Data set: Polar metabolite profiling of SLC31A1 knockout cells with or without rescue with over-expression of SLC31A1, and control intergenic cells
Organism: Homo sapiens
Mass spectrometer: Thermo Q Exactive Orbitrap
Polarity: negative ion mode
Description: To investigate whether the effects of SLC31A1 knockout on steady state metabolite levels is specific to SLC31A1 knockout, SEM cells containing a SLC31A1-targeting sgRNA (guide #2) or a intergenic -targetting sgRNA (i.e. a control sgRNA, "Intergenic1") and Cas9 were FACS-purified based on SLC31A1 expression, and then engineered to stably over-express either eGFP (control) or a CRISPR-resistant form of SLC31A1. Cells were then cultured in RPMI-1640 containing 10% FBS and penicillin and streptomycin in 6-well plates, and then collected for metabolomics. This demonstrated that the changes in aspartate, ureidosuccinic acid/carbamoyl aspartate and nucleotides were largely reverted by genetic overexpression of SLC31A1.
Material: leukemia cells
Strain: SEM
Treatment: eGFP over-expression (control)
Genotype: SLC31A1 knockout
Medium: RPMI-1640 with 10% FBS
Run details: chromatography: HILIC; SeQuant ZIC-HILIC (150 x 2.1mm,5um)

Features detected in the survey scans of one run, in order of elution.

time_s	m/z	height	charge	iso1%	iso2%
492	94.983	4.1e5	-	-	-
493	329.902	3.6e6	-	-	-
493	245.947	8.6e5	-	-	-
493	362.054	5.6e5	1	22	-
493	395.063	3.1e5	-	-	-
495	593.960	8.9e5	1	28	-
495	328.014	3.6e5	-	-	-
496	287.052	1.5e6	-	-	-
497	262.950	2.4e6	1	11	-
497	200.950	1.6e6	-	-	-
497	391.969	1.2e6	1	20	-
497	349.014	1.2e6	-	-	-
497	236.988	1.1e6	-	-	-
497	222.062	1.1e6	-	-	-
497	306.036	1.0e6	-	-	-
497	111.020	7.2e5	-	-	-
497	204.051	7.1e5	-	-	-
497	333.028	6.6e5	-	-	-
497	187.025	5.3e5	-	-	-
497	189.021	4.7e5	-	-	-
497	394.080	4.5e5	-	-	-
497	159.011	3.8e5	-	-	-
497	154.996	3.6e5	-	-	-
497	231.032	3.5e5	-	-	-
497	335.022	3.3e5	-	-	-
497	361.958	3.1e5	-	-	-
497	364.070	3.0e5	-	-	-
498	304.036	2.6e6	-	-	-
498	96.977	1.3e6	-	-	-
498	272.022	1.2e6	-	-	-
498	100.934	8.3e5	-	-	-
498	291.053	5.0e5	-	-	-
498	261.042	4.9e5	-	-	-
498	298.913	4.9e5	-	-	-
498	110.025	4.1e5	-	-	-
498	170.052	3.6e5	-	-	-
500	232.939	4.1e6	-	-	-
500	170.939	1.7e6	-	-	-
500	319.028	9.5e5	-	-	-
500	331.047	7.4e5	-	-	-
